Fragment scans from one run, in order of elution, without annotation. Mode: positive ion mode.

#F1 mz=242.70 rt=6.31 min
88.23;33%
110.09;21%
162.24;21%
168.40;19%
188.83;33%
200.97;29%
213.51;60%
219.31;27%
224.92;100%
227.97;26%
228.71;51%
230.58;67%
236.62;27%
242.77;33%

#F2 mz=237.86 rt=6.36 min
73.72;27%
110.12;14%
123.00;18%
138.72;24%
174.57;24%
201.89;13%
208.91;26%
211.80;17%
212.79;49%
213.56;37%
218.93;100%
231.03;18%
231.64;19%
238.00;26%

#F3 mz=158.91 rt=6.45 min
79.02;17%
88.80;17%
96.87;36%
106.82;46%
114.68;20%
124.72;80%
128.84;43%
129.96;15%
130.94;100%
140.90;25%
144.65;16%
146.62;24%
147.92;17%
148.87;17%

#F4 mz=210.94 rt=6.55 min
70.07;21%
70.85;7%
85.96;13%
126.94;30%
128.71;8%
138.35;10%
140.56;11%
154.82;9%
166.05;5%
175.03;13%
183.01;62%
192.09;6%
192.98;100%
194.16;9%

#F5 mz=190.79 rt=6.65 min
70.95;71%
81.14;12%
96.87;50%
108.86;26%
130.88;49%
132.95;37%
137.01;15%
145.95;12%
148.89;100%
158.87;82%
160.83;59%
166.17;14%
166.86;79%
172.93;38%

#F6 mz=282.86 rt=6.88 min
151.15;10%
218.30;9%
218.92;100%
222.26;15%
233.91;21%
235.95;67%
236.58;27%
238.91;10%
253.65;9%
257.67;18%
258.85;14%
259.69;29%
264.72;53%
282.62;23%

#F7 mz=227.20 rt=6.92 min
96.09;4%
99.93;18%
108.75;8%
113.12;4%
117.04;11%
151.02;4%
177.18;5%
180.01;4%
181.00;8%
186.78;4%
195.01;9%
208.29;7%
209.01;100%
212.82;6%

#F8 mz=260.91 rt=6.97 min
174.09;12%
174.86;12%
197.09;100%
198.75;6%
214.82;3%
219.02;8%
236.94;13%
237.61;7%
243.02;16%
260.69;17%

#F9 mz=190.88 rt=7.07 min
70.95;79%
92.95;9%
96.85;44%
108.91;24%
111.02;12%
130.95;37%
136.94;9%
148.84;70%
158.85;100%
160.80;48%
166.77;85%
173.02;37%
176.84;12%
186.61;10%

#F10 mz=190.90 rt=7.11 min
70.88;93%
95.46;9%
96.93;63%
108.81;25%
114.77;12%
120.96;13%
124.71;10%
130.98;52%
136.93;11%
148.78;74%
158.87;100%
160.89;86%
166.70;98%
172.95;37%

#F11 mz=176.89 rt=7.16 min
135.04;7%
148.12;4%
148.79;3%
158.91;100%
176.90;85%

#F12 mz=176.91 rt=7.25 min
135.02;11%
149.09;4%
158.96;100%
176.79;53%

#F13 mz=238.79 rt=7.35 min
109.03;31%
124.13;55%
138.79;44%
153.22;37%
174.96;61%
178.82;29%
189.07;71%
194.87;41%
196.40;43%
214.59;39%
219.99;39%
221.04;100%
233.52;42%
238.95;66%

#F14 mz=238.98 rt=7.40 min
110.58;38%
112.95;45%
140.00;31%
155.35;38%
179.10;49%
179.93;37%
183.02;28%
213.86;42%
214.76;56%
220.11;72%
228.16;44%
230.30;34%
232.27;35%
238.97;100%

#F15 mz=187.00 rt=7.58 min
70.88;16%
126.76;16%
128.95;22%
135.78;22%
146.45;42%
153.60;19%
158.97;29%
159.96;25%
163.73;85%
168.26;20%
172.73;56%
180.89;20%
181.64;100%
187.10;20%

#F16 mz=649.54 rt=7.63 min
301.17;30%
426.89;70%
580.15;60%
584.54;14%
585.48;19%
591.80;12%
593.02;42%
594.73;90%
615.63;100%
630.11;30%
631.33;38%
636.31;44%
641.01;49%
642.53;49%

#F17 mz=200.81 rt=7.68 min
110.85;15%
128.05;5%
128.80;100%
146.83;26%
182.88;37%

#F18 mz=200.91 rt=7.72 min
100.92;6%
110.86;22%
127.67;3%
128.83;100%
146.70;18%
182.91;31%

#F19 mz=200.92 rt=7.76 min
100.97;3%
110.94;16%
128.00;5%
128.81;100%
146.81;22%
152.78;3%
182.93;36%

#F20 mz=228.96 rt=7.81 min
110.99;8%
128.17;12%
128.83;71%
140.88;17%
145.35;6%
146.79;78%
193.00;21%
210.24;23%
210.95;100%

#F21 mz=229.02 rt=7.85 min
71.04;5%
82.57;8%
100.72;3%
110.93;9%
128.83;52%
140.89;24%
146.79;48%
193.02;14%
209.94;4%
210.95;100%

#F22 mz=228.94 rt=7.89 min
83.08;5%
100.69;3%
110.92;10%
128.18;4%
128.83;72%
140.86;11%
146.74;69%
168.02;3%
192.97;24%
209.95;4%
210.83;100%
229.06;12%

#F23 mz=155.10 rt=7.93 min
69.88;26%
82.06;19%
97.80;8%
98.91;11%
110.00;5%
126.39;5%
127.02;100%
127.87;8%
137.05;11%
138.22;4%

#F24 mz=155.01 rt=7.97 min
69.97;34%
82.26;6%
97.77;4%
98.96;8%
109.08;4%
110.11;4%
126.33;12%
127.00;100%
136.84;12%
138.16;10%

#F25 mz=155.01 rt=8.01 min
69.91;33%
82.13;6%
98.22;4%
98.98;29%
125.39;4%
126.96;100%
128.12;15%
138.11;6%

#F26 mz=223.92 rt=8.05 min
92.97;12%
96.85;5%
118.97;8%
120.84;17%
149.07;12%
164.04;10%
164.85;100%
166.94;8%
187.52;8%
194.94;10%
196.06;5%
205.21;9%
211.84;6%
224.07;17%

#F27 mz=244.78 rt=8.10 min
131.95;3%
136.90;3%
152.67;12%
174.96;3%
181.13;100%
184.97;6%
192.86;8%
199.85;3%
216.25;3%
226.80;56%
233.77;5%
234.58;4%
244.83;4%

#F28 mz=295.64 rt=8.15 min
120.07;32%
221.76;4%
238.64;8%
254.83;6%
263.28;7%
266.50;8%
267.17;43%
267.97;6%
269.19;4%
270.56;5%
271.59;23%
272.57;100%
277.07;9%
295.71;12%

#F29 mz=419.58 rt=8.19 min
252.91;49%
263.19;40%
264.97;44%
283.64;50%
322.77;39%
342.99;37%
347.37;29%
363.48;54%
371.75;40%
390.36;93%
391.36;76%
392.34;33%
401.22;100%
402.11;41%

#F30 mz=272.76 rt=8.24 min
110.77;33%
144.00;29%
179.70;26%
186.96;59%
220.21;51%
227.70;27%
228.97;63%
229.81;39%
242.07;26%
248.62;65%
254.13;66%
255.13;60%
260.42;30%
272.60;100%

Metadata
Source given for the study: lichen-associated bacterial communities
MS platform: Ion trap LC/MS Thermo
Preparation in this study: Bacterial extracts analysed by LC-MS on a Thermo ion trap instrument in positive ionisation mode.
Method: positive mode, ion trap LC-MS
Dataset: lichen-associated bacterial communities extracts positive mode
MassIVE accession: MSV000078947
